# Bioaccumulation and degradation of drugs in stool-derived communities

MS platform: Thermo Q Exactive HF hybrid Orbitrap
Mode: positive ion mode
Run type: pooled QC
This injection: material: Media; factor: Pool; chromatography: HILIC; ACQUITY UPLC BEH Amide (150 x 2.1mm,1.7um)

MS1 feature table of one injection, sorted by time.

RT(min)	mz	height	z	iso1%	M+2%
0.43	204.1232	8.3e5	-	-	-
0.43	305.8996	4.4e6	-	-	-
0.43	180.1020	3.1e6	-	-	-
0.43	265.0974	2.8e6	-	-	-
0.43	398.2390	2.2e6	-	-	-
0.43	326.9203	1.6e6	-	-	-
0.43	65.0061	1.3e6	-	-	-
0.43	210.1126	1.2e6	-	-	-
0.43	285.8937	1.1e6	-	-	-
0.43	354.2126	9.2e5	-	-	-
0.43	332.9113	8.9e5	-	-	-
0.43	456.2805	8.4e5	-	-	-
0.43	83.0608	7.3e5	-	-	-
0.43	405.8246	7.0e5	-	-	-
0.43	327.9188	6.6e5	-	-	-
0.43	136.0758	6.2e5	-	-	-
0.44	125.0711	4.2e6	-	-	-
0.44	284.1395	2.6e6	-	-	-
0.44	386.0801	1.8e6	-	-	-
0.44	116.0709	1.3e6	-	-	-
0.44	158.0813	1.0e6	-	-	-
0.44	168.1020	8.4e5	-	-	-
0.44	182.1178	5.6e5	-	-	-
0.44	152.1071	5.6e5	-	-	-
0.44	329.0255	3.5e6	1	16	-
0.44	90.0553	2.4e6	-	-	-
0.44	370.0521	1.6e6	-	-	-
0.44	124.0759	1.3e6	-	-	-
0.44	151.0867	1.2e6	-	-	-
0.44	107.0528	7.2e5	-	-	-
0.44	178.1228	5.4e5	-	-	-
0.44	126.0552	5.2e5	-	-	-
0.44	192.1132	5.2e5	-	-	-
0.44	89.0601	5.0e5	-	-	-
0.45	114.0916	3.8e6	-	-	-
0.45	108.0811	2.0e6	-	-	-
0.45	188.0931	1.8e6	-	-	-
0.45	535.1501	1.2e6	-	-	-
0.45	133.0762	1.1e6	-	-	-
0.45	300.1709	5.2e5	-	-	-
0.46	220.1446	1.7e6	-	-	-
0.46	140.1071	8.5e5	-	-	-
0.46	130.0865	8.0e5	-	-	-
0.46	210.1966	4.4e5	-	-	-
0.46	427.1067	4.0e5	-	-	-
0.46	190.1187	3.7e5	-	-	-
0.46	427.0625	3.3e5	-	-	-
0.46	239.9955	2.0e6	-	-	-
0.46	385.9258	1.6e6	-	-	-
0.46	201.9911	1.0e6	-	-	-
0.46	103.9559	8.3e5	-	-	-
0.46	201.1235	6.0e5	-	-	-
0.46	266.0819	5.2e5	-	-	-
0.46	94.8082	5.1e5	-	-	-
0.46	198.1241	4.2e5	-	-	-
0.46	113.1076	4.2e5	-	-	-
0.46	160.9646	3.6e5	-	-	-
0.46	218.1541	3.4e5	-	-	-
0.46	199.9755	3.1e5	-	-	-
0.47	200.9959	3.4e6	-	-	-
0.47	281.0221	2.6e6	-	-	-
0.47	138.0915	1.7e6	-	-	-
0.47	61.0402	1.5e6	-	-	-
0.47	233.1031	1.2e6	-	-	-
0.47	147.0918	1.1e6	-	-	-
0.47	142.9621	5.3e5	-	-	-
0.47	185.9890	5.2e5	-	-	-
0.47	248.1130	4.7e5	-	-	-
0.47	147.9838	3.9e5	-	-	-
0.47	367.1067	3.8e5	-	-	-
0.47	74.0606	3.6e5	-	-	-
0.47	182.9944	3.6e5	-	-	-
0.47	497.1959	3.5e5	-	-	-
0.48	124.0871	4.3e6	1	8	-
0.48	120.0447	2.5e6	-	-	-
0.48	138.0551	1.8e6	-	-	-
0.48	89.5072	1.1e6	-	-	-
0.48	259.0167	9.5e5	-	-	-
0.48	136.1122	8.0e5	-	-	-
0.48	88.0761	7.2e5	-	-	-
0.48	188.9787	6.2e5	-	-	-
0.48	99.0141	4.9e5	-	-	-
0.48	105.9542	4.1e5	-	-	-
0.48	228.0076	3.9e5	-	-	-
0.48	283.0225	3.2e5	-	-	-
0.48	255.0767	1.7e6	-	-	-
0.48	135.0554	6.5e5	-	-	-
0.48	341.9240	5.8e5	-	-	-
0.48	239.0114	4.4e5	-	-	-
0.48	318.1549	3.7e5	-	-	-
0.49	317.2073	4.5e5	-	-	-
0.50	327.1917	4.8e5	-	-	-
0.50	92.0373	3.7e5	-	-	-
0.50	197.0009	3.3e6	-	-	-
0.50	155.9743	1.2e6	-	-	-
0.50	95.0330	1.0e6	-	-	-
0.50	301.1759	8.4e5	-	-	-
0.50	354.2388	8.3e5	-	-	-
0.50	199.0011	7.4e5	-	-	-
0.50	297.0534	6.7e5	-	-	-
0.50	216.1596	4.9e5	-	-	-
0.50	173.9849	4.5e5	-	-	-
0.50	442.9839	4.5e5	-	-	-
0.51	185.0810	1.8e6	-	-	-
0.51	207.1242	5.4e5	-	-	-
0.51	142.9913	4.6e5	-	-	-
0.51	680.4804	4.3e5	-	-	-
0.51	170.0813	3.6e5	-	-	-
0.51	128.9510	3.2e5	-	-	-
0.51	333.1918	3.1e5	-	-	-
0.51	156.0656	3.1e5	-	-	-
0.52	214.1438	2.4e6	-	-	-
0.52	111.0205	1.8e6	-	-	-
0.52	303.0428	1.2e6	-	-	-
0.52	248.1494	1.0e6	-	-	-
0.52	253.1548	7.8e5	-	-	-
0.52	340.2232	7.7e5	-	-	-
0.52	110.5221	7.1e5	-	-	-
0.52	228.1232	5.9e5	-	-	-
0.52	407.9466	4.9e5	-	-	-
0.52	158.1541	4.9e5	-	-	-
0.52	99.5126	4.5e5	-	-	-
0.52	120.0658	4.3e5	-	-	-
0.52	537.5355	3.7e5	-	-	-
0.52	414.2338	3.7e5	-	-	-
0.53	124.0871	3.9e6	-	-	-
0.53	121.0762	1.1e6	-	-	-
0.53	94.0406	7.0e5	-	-	-
0.53	215.0852	6.1e5	-	-	-
0.53	264.1597	5.4e5	-	-	-
0.53	300.1347	4.5e5	-	-	-
0.53	338.3419	4.4e5	-	-	-
0.53	184.1334	3.2e5	-	-	-
0.53	231.1230	3.2e5	-	-	-
0.53	156.1384	3.2e5	-	-	-
0.53	162.0663	3.2e6	1	8	-
0.53	164.0707	2.4e6	-	-	-
0.53	271.2018	1.8e6	-	-	-
0.53	166.0976	1.5e6	-	-	-
0.53	199.1886	1.1e6	-	-	-
0.53	239.1391	1.0e6	-	-	-
0.53	185.1285	8.9e5	-	-	-
0.53	209.1286	8.8e5	-	-	-
0.53	158.1177	8.7e5	-	-	-
0.53	98.0604	7.7e5	-	-	-
0.53	112.0182	7.3e5	-	-	-
0.53	326.2075	5.6e5	-	-	-
0.53	180.1133	4.0e5	-	-	-
0.53	232.1186	4.0e5	-	-	-
0.53	258.1338	3.7e5	-	-	-
0.54	181.0972	3.6e6	1	12	-
0.54	257.1861	3.2e6	1	12	-
0.54	356.2545	3.1e6	1	16	-
0.54	169.0972	2.1e6	-	-	-
0.54	188.1282	1.4e6	-	-	-
0.54	236.1283	1.3e6	-	-	-
0.54	275.1391	1.1e6	-	-	-
0.54	188.0741	8.8e5	-	-	-
0.54	172.0969	8.1e5	-	-	-
0.54	390.2385	7.2e5	-	-	-
0.54	171.1129	5.5e5	-	-	-
0.54	299.1602	5.4e5	-	-	-
0.54	287.1600	5.2e5	-	-	-
0.54	212.1281	5.2e5	-	-	-
0.54	225.1235	4.8e5	-	-	-
0.54	292.1391	4.3e5	-	-	-
0.54	291.1705	4.2e5	-	-	-
0.54	200.0919	3.8e5	-	-	-
0.54	237.1235	3.4e5	-	-	-
0.54	142.1228	3.3e5	-	-	-
0.55	515.2446	3.5e6	1	37	-
0.55	234.1336	2.2e6	-	-	-
0.55	285.1441	1.4e6	-	-	-
0.55	342.2390	9.0e5	-	-	-
0.55	120.0810	8.6e5	-	-	-
0.55	200.1282	8.4e5	-	-	-
0.55	398.2271	8.3e5	-	-	-
0.55	116.0821	8.3e5	-	-	-
0.55	243.1704	8.2e5	-	-	-
0.55	343.2228	6.5e5	-	-	-
0.55	273.1447	4.3e5	-	-	-
0.55	70.0657	4.0e5	-	-	-
0.55	300.2017	3.3e5	-	-	-
0.55	196.9567	3.2e6	-	-	-
0.55	361.0484	2.9e6	-	-	-
0.55	128.0708	1.5e6	-	-	-
0.55	169.0609	1.3e6	-	-	-
0.55	176.9509	8.5e5	-	-	-
0.55	218.9757	6.4e5	-	-	-
0.55	279.1705	5.4e5	-	-	-
0.55	233.9884	4.7e5	-	-	-
0.55	360.9305	4.5e5	-	-	-
0.55	275.1602	4.5e5	-	-	-
0.55	324.1919	4.3e5	-	-	-
0.55	213.1235	3.3e5	-	-	-
0.55	128.1072	3.1e5	-	-	-
0.56	128.5139	3.9e6	-	-	-
0.56	117.0060	3.8e6	-	-	-
0.56	217.9773	2.7e6	-	-	-
0.56	384.2130	2.5e6	-	-	-
0.56	175.9828	2.5e6	-	-	-
0.56	326.0858	2.4e6	-	-	-
0.56	167.0816	1.5e6	-	-	-
0.56	144.1020	1.5e6	-	-	-
0.56	301.2125	1.5e6	-	-	-
0.56	155.0816	1.1e6	-	-	-
0.56	328.0826	1.0e6	-	-	-
0.56	233.1034	1.0e6	-	-	-
0.56	192.1020	7.4e5	-	-	-
0.56	180.9419	7.0e5	-	-	-
0.56	126.4943	4.5e6	-	-	-
0.56	147.0074	3.8e6	-	-	-
0.57	135.4995	4.6e6	-	-	-
0.57	287.1966	4.1e6	-	-	-
0.57	252.1231	3.4e6	-	-	-
0.57	365.9029	2.7e6	-	-	-
0.57	324.8765	1.9e6	-	-	-
0.57	319.1865	1.9e6	-	-	-
0.57	230.1389	1.6e6	-	-	-
0.57	223.9685	1.3e6	-	-	-
0.57	292.1036	1.0e6	-	-	-
0.57	194.1290	9.9e5	-	-	-
0.58	255.9630	2.2e6	-	-	-
0.58	178.0897	3.8e6	-	-	-
0.58	221.9731	3.1e6	-	-	-
0.58	165.5011	2.6e6	-	-	-
0.58	212.0917	1.0e6	-	-	-
0.59	145.9857	4.7e6	-	-	-
0.59	62.9904	3.7e6	-	-	-
0.59	402.8903	3.4e6	-	-	-
0.59	273.1808	1.2e6	-	-	-
0.59	161.0268	3.3e6	-	-	-
0.59	81.0038	2.0e6	-	-	-
0.60	65.9940	3.0e6	-	-	-
0.60	63.0070	2.9e6	-	-	-
0.60	143.9902	2.4e6	-	-	-
0.60	195.1228	1.2e6	-	-	-
0.61	83.0166	2.1e6	-	-	-
0.61	260.9561	1.6e6	-	-	-
0.61	183.9949	2.0e6	-	-	-
0.63	62.0190	4.1e6	-	-	-
0.63	157.0455	3.4e6	-	-	-
0.63	81.0310	2.7e6	-	-	-
0.63	158.0635	1.6e6	-	-	-
0.63	156.4853	1.4e6	-	-	-
0.64	204.1230	1.8e6	-	-	-
0.64	160.0969	2.1e6	-	-	-
0.64	115.0504	2.0e6	-	-	-
0.65	181.0972	1.2e6	-	-	-
0.65	259.1653	1.1e6	-	-	-
0.66	162.0774	3.3e6	-	-	-
0.66	146.0601	2.5e6	-	-	-
0.66	365.9030	1.7e6	-	-	-
0.66	168.1019	1.3e6	-	-	-
0.66	183.1129	4.6e6	-	-	-
0.66	138.0914	3.5e6	-	-	-
0.67	135.4995	2.5e6	-	-	-
0.67	274.1838	1.0e6	-	-	-
0.68	339.1374	3.0e6	-	-	-
0.68	147.0074	1.8e6	-	-	-
0.68	186.0761	1.6e6	-	-	-
0.68	301.1183	1.1e6	-	-	-
0.68	324.8763	1.0e6	-	-	-
0.68	167.0815	4.4e6	-	-	-
0.68	126.4943	1.7e6	-	-	-
0.69	149.0710	2.7e6	-	-	-
0.69	104.0709	8.6e5	-	-	-
0.69	421.2445	8.4e5	-	-	-
0.69	313.1434	6.8e5	-	-	-
0.70	218.1388	4.2e6	-	-	-
0.70	154.0863	3.0e6	-	-	-
0.70	217.9773	2.5e6	-	-	-
0.70	108.0447	1.5e6	-	-	-
0.70	188.0918	1.4e6	-	-	-
0.70	292.1036	9.2e5	-	-	-
0.70	204.0868	8.9e5	-	-	-
0.70	379.2381	4.0e6	-	-	-
0.70	172.0968	1.1e6	-	-	-
0.71	227.1391	4.0e6	1	12	-
0.71	171.1492	9.8e5	-	-	-
0.71	111.0205	9.2e5	-	-	-
0.71	292.0299	8.6e5	-	-	-
0.71	236.0953	6.6e5	-	-	-
0.72	173.1285	4.2e6	-	-	-
0.72	117.0059	2.5e6	-	-	-
0.72	207.1857	2.4e6	-	-	-
0.72	128.0708	2.1e6	-	-	-
0.72	220.9763	1.7e6	-	-	-
0.72	229.1548	1.4e6	-	-	-
0.72	208.0969	1.1e6	-	-	-
0.72	199.9754	9.6e5	-	-	-
0.72	301.0483	7.2e5	-	-	-
0.72	81.0045	6.4e5	-	-	-
0.72	108.0007	6.1e5	-	-	-
0.72	213.1023	5.8e5	-	-	-
0.72	130.9665	3.3e5	-	-	-
0.72	128.5139	2.0e6	-	-	-
0.72	263.9989	1.1e6	-	-	-
0.72	331.9151	9.4e5	-	-	-
0.72	368.9026	9.1e5	-	-	-
0.72	260.9991	5.6e5	-	-	-
0.72	296.0692	4.6e5	-	-	-
0.72	222.9721	3.6e5	-	-	-
0.72	441.9997	3.6e5	-	-	-
0.72	142.0865	3.5e5	-	-	-
0.73	372.2321	1.0e6	-	-	-
0.73	309.1559	7.8e5	-	-	-
0.73	239.1390	6.9e5	-	-	-
0.74	241.1699	1.1e6	-	-	-
0.74	201.1235	1.0e6	-	-	-
0.74	370.2338	8.3e5	-	-	-
0.74	218.9757	6.1e5	-	-	-
0.74	132.0657	4.3e5	-	-	-
0.74	156.0656	2.1e6	-	-	-
0.74	531.1564	1.5e6	1	33	77
0.74	139.9879	1.4e6	-	-	-
0.74	174.0762	1.3e6	-	-	-
0.74	342.0749	7.0e5	-	-	-
0.74	163.0867	4.7e5	-	-	-
0.74	147.0917	3.7e5	-	-	-
0.75	184.9856	3.5e6	-	-	-
0.75	124.0759	3.0e6	-	-	-
0.75	211.1226	2.1e6	-	-	-
0.75	169.0761	2.1e6	-	-	-
0.75	296.1354	8.8e5	-	-	-
0.75	180.1019	6.9e5	-	-	-
0.75	511.2555	6.6e5	1	38	-
0.75	140.9958	5.5e5	-	-	-
0.75	97.0400	4.8e5	-	-	-
0.75	565.5666	4.6e5	-	-	-
0.75	237.1234	4.2e5	-	-	-
0.75	200.0920	3.1e5	-	-	-
0.76	79.0350	3.5e6	-	-	-
0.76	159.1129	1.1e6	-	-	-
0.76	288.1344	5.5e5	-	-	-
0.76	480.1588	3.9e5	-	-	-
0.76	241.1547	3.8e5	-	-	-
0.76	212.0918	5.3e5	-	-	-
0.76	439.1326	4.2e5	-	-	-
0.77	88.1125	3.6e6	-	-	-
0.77	158.0813	1.3e6	-	-	-
0.77	291.1552	8.5e5	-	-	-
0.77	89.5071	6.7e5	-	-	-
0.77	247.1078	6.0e5	-	-	-
0.77	198.1126	5.8e5	-	-	-
0.77	359.2655	4.7e5	-	-	-
0.77	269.1133	4.2e5	-	-	-
0.77	143.9592	3.7e5	-	-	-
0.77	145.9855	3.5e5	-	-	-
0.77	142.9912	3.1e5	-	-	-
0.78	182.1289	4.3e6	1	12	-
0.78	227.1543	3.7e6	1	14	-
0.78	328.9155	1.6e6	-	-	-
0.78	186.9810	1.5e6	-	-	-
0.78	287.8888	9.9e5	-	-	-
0.78	252.1231	6.6e5	-	-	-
0.78	246.1337	5.3e5	-	-	-
0.78	473.1167	4.8e5	-	-	-
0.78	330.9160	3.7e5	-	-	-
0.78	283.1653	3.2e5	-	-	-
0.78	205.1700	2.8e6	1	15	-
0.78	317.0302	1.6e6	1	10	-
0.78	176.0918	1.6e6	-	-	-
0.78	79.0181	1.6e6	-	-	-
0.78	223.9885	7.3e5	-	-	-
0.78	261.1446	5.8e5	-	-	-
0.78	235.1078	4.4e5	-	-	-
0.79	79.0082	2.0e6	-	-	-
0.79	130.0864	1.5e6	-	-	-
0.79	358.0566	1.3e6	-	-	-
0.79	181.9883	8.3e5	-	-	-
0.79	215.1391	8.0e5	-	-	-
0.79	210.1125	7.4e5	-	-	-
0.79	238.1074	6.6e5	-	-	-
0.79	327.1552	4.9e5	-	-	-
0.79	455.2867	4.1e5	-	-	-
0.79	450.0656	3.6e5	-	-	-
0.79	123.0475	3.1e5	-	-	-
0.80	98.5124	3.2e6	-	-	-
0.80	138.9954	2.7e6	-	-	-
0.80	257.1497	1.5e6	-	-	-
0.80	321.0696	1.4e6	1	20	16
0.80	423.1042	1.4e6	1	24	24
0.80	280.0430	1.3e6	-	-	-
0.80	197.0921	1.3e6	-	-	-
0.80	200.9958	9.9e5	-	-	-
0.80	425.9729	9.5e5	-	-	-
0.80	441.2709	9.3e5	-	-	-
0.80	493.2661	8.7e5	1	32	-
0.80	234.1337	5.5e5	-	-	-
0.80	236.0531	5.0e5	-	-	-
0.80	305.8994	4.9e5	-	-	-
0.80	396.2130	4.4e5	-	-	-
0.80	478.1432	3.9e5	-	-	-
0.80	109.0226	3.8e5	-	-	-
0.80	211.1442	3.4e5	-	-	-
0.80	111.0556	3.4e5	-	-	-
0.80	75.5611	3.3e5	-	-	-
0.80	110.0651	2.5e6	-	-	-
0.80	344.2181	2.0e6	-	-	-
